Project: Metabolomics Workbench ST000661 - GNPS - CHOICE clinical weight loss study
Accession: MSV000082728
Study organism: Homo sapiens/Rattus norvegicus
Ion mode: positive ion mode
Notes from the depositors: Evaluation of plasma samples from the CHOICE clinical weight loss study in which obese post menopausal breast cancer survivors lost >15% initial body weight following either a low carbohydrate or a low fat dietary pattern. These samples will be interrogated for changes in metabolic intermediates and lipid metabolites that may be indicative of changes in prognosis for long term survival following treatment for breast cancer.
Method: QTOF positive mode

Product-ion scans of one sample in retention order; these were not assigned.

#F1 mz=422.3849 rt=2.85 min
+ 0-10%	57.0746,71.0877,116.9691,133.0873,301.2720,321.2155
++ 10-30%	89.0609,151.0956,405.3562,422.3831
+++ 30-100%	319.2830

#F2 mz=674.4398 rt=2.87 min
+ 0-10%	125.0095,557.1626,614.1735,614.2218
++ 10-30%	184.0730
+++ 30-100%	616.1790,674.4398

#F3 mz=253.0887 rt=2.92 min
+ 0-10%	114.9542,134.9794,152.9884
++ 10-30%	253.0898
+++ 30-100%	59.0641,116.9683,195.0358

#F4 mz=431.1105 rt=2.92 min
+ 0-10%	134.9797,152.9886,431.1166
++ 10-30%	116.9680
+++ 30-100%	195.0350,237.0837

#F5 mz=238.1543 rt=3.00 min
+ 0-10%	57.0820,88.9410,134.9785,135.9808,152.9940,155.9771,196.1643,221.1546
++ 10-30%	112.0522,153.9945,179.0823,196.1143
+++ 30-100%	84.0843,116.9686,117.9751,195.0364,196.0383,196.1494

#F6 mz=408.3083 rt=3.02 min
+ 0-10%	94.0290,136.0714,150.0904,164.1041,178.1214,192.1334,195.0350,220.1673,222.1916,248.1612
++ 10-30%	81.0196,206.1508,362.3044,406.2939
+++ 30-100%	221.1746,250.1776,266.1718,408.3105

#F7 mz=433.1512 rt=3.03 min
+ 0-10%	234.9148,312.9237,372.8800
++ 10-30%	256.9707,345.0565
+++ 30-100%	116.9682,195.0353,239.0010,239.0905,414.9504,433.1532

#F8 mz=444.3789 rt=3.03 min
++ 10-30%	310.2176
+++ 30-100%	59.0638,444.3794

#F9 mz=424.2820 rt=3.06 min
+ 0-10%	195.0293,237.1608,256.9593,266.1683,322.9908,341.1552,341.2438,383.2361
++ 10-30%	230.2479,237.1460,309.2120,323.2256,323.2346
+++ 30-100%	424.2859

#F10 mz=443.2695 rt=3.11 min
+ 0-10%	323.2138,323.2551,327.2395
++ 10-30%	309.1792,327.2217,383.0841,383.2473
+++ 30-100%	309.2118,443.2651

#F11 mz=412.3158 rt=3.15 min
+ 0-10%	150.0260,232.9866,275.2574,293.0096,351.3141,352.0323,352.3093,370.1864,395.2381,395.3042
+++ 30-100%	217.0178,218.0208

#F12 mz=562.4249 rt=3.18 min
+ 0-10%	104.1085,367.2822,502.2927,506.1926
++ 10-30%	218.0202,368.2846
+++ 30-100%	217.0176,562.4209

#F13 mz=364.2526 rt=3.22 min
+ 0-10%	254.2556,255.2579,327.2953
++ 10-30%	329.2948,341.2403,347.3069
+++ 30-100%	323.2254

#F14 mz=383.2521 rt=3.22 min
+ 0-10%	324.2309
++ 10-30%	341.2375
+++ 30-100%	323.2260

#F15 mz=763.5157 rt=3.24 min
+ 0-10%	327.2206,365.2549,367.2805,401.2551,419.2242,443.2732,475.3027,569.2849,635.4645,635.4971,653.4825,690.4616,705.4677,722.4393
++ 10-30%	309.2082,383.2445,653.5052
+++ 30-100%	727.5381,763.5146

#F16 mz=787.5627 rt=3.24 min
+ 0-10%	401.2565
++ 10-30%	309.2105,383.2478,635.4965,653.5115
+++ 30-100%	443.2669,727.5364,787.5589

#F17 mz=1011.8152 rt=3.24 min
+ 0-10%	309.2087,635.4969,653.5007,727.5308,727.5562,929.7000
+++ 30-100%	667.5159,1011.8103

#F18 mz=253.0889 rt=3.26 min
+ 0-10%	134.9784,253.0900
+++ 30-100%	59.0641,116.9684,195.0359

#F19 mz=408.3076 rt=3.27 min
+ 0-10%	94.0284,150.0882,164.1049,178.1197,192.1347,221.1973,222.1842,248.1661,249.1692,294.1650,307.2503
++ 10-30%	81.0205,206.1526,220.1657,362.3039
+++ 30-100%	221.1747,250.1778,266.1724,408.3079

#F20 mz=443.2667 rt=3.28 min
+ 0-10%	309.2407,327.2193,341.2314,359.2421
++ 10-30%	383.2480
+++ 30-100%	309.2090,323.2260,443.2707

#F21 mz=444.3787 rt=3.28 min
+ 0-10%	310.2126,323.2310,384.2521
++ 10-30%	324.2295
+++ 30-100%	59.0638,444.3811

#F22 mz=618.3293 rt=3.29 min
+ 0-10%	155.0995,195.0327,232.9798,400.1472,424.3027,441.9841,460.1664,558.1652,559.1755,616.1689
++ 10-30%	506.1955,517.2578
+++ 30-100%	618.3346

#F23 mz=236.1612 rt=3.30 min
+ 0-10%	98.9807,124.0862,134.0557,201.1122,208.1340
+++ 30-100%	116.9689,195.0358,236.1631

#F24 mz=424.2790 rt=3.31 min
+ 0-10%	230.2428,341.2381,364.2528,383.2453,383.2778
++ 10-30%	237.1485,424.2847
+++ 30-100%	323.2248

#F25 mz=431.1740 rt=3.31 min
+ 0-10%	134.9781,161.0361
++ 10-30%	116.9686
+++ 30-100%	195.0353,237.0821,431.1745

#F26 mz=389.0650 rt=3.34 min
+ 0-10%	134.9789,389.0655
++ 10-30%	371.0549
+++ 30-100%	116.9684,195.0361

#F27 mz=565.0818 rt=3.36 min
+ 0-10%	116.9680,268.9487,310.9977,353.0446,565.0827
++ 10-30%	195.0357,329.0064
+++ 30-100%	371.0541

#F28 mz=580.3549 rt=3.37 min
+ 0-10%	116.9673,185.0766,186.0795,195.0591,363.2578,364.2641,406.0132,478.3857,520.1893,539.2642,578.5649
++ 10-30%	104.1072,502.3341,506.3641,580.3543
+++ 30-100%	184.0717,195.0363,524.3758,562.4095

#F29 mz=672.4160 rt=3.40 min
+ 0-10%	116.9683,442.3679
++ 10-30%	195.0358
+++ 30-100%	460.3792,478.3893,672.4183

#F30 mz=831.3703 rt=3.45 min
+ 0-10%	116.9685,134.9792,441.9920,442.9912,581.2704,603.0370,616.1786,618.0057,618.9796,637.0175,637.1781,637.3893,744.4510,787.1219,787.1604,813.0262,813.0576,828.7650
++ 10-30%	195.0363,619.0114,637.3460
+++ 30-100%	831.3699
